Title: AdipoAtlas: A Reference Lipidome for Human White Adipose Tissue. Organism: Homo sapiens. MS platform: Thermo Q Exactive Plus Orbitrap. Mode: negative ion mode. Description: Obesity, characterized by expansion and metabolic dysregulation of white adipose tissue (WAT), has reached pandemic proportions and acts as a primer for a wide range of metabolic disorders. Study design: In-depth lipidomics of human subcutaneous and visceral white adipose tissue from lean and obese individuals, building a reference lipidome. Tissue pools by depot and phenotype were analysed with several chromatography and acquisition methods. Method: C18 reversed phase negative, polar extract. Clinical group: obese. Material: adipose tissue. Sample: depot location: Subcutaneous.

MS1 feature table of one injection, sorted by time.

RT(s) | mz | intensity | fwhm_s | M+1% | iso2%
618 | 143.035 | 4.3e4 | 19 | - | -
621 | 410.176 | 8.7e4 | 9 | - | -
622 | 497.308 | 1.1e5 | 9 | 34 | -
623 | 751.144 | 4.5e4 | 10 | - | -
627 | 235.926 | 7.8e4 | 110 | - | -
635 | 307.264 | 7.2e4 | 16 | 24 | -
636 | 158.975 | 7.6e5 | 3 | - | -
639 | 505.332 | 3.6e4 | 9 | - | -
645 | 407.317 | 5.6e4 | 12 | - | -
645 | 539.359 | 3.6e4 | 8 | - | -
649 | 465.304 | 3.0e5 | 9 | 26 | 6
649 | 533.292 | 5.3e4 | 8 | 40 | -
649 | 983.566 | 3.8e4 | 7 | - | -
649 | 425.306 | 1.1e5 | 9 | 35 | -
650 | 451.343 | 6.3e4 | 18 | 34 | -
650 | 947.589 | 9.4e4 | 7 | 62 | 28
651 | 439.322 | 5.0e4 | 12 | - | -
655 | 459.327 | 9.2e4 | 10 | - | -
655 | 383.317 | 5.7e4 | 8 | - | -
656 | 178.978 | 4.9e5 | 108 | - | -
656 | 530.867 | 7.6e4 | 88 | - | -
656 | 192.929 | 4.8e4 | 113 | - | -
661 | 402.885 | 5.6e4 | 94 | - | -
661 | 493.354 | 1.3e5 | 11 | - | -
661 | 326.904 | 4.1e4 | 106 | - | -
662 | 169.833 | 3.7e4 | 70 | - | -
663 | 494.357 | 4.5e4 | 10 | - | -
664 | 191.946 | 1.1e5 | 112 | - | -
664 | 640.839 | 5.8e4 | 81 | - | -
668 | 539.359 | 6.2e4 | 8 | 31 | -
669 | 356.924 | 5.8e4 | 104 | - | -
670 | 328.904 | 4.6e4 | 105 | - | -
671 | 502.411 | 1.1e5 | 10 | - | -
671 | 492.383 | 4.3e4 | 10 | - | -
671 | 588.837 | 5.6e4 | 91 | - | -
674 | 503.415 | 3.5e4 | 10 | - | -
680 | 119.947 | 9.3e4 | 114 | - | -
680 | 296.890 | 7.4e4 | 104 | - | -
680 | 167.837 | 4.7e4 | 74 | - | -
680 | 225.897 | 4.3e4 | 68 | - | -
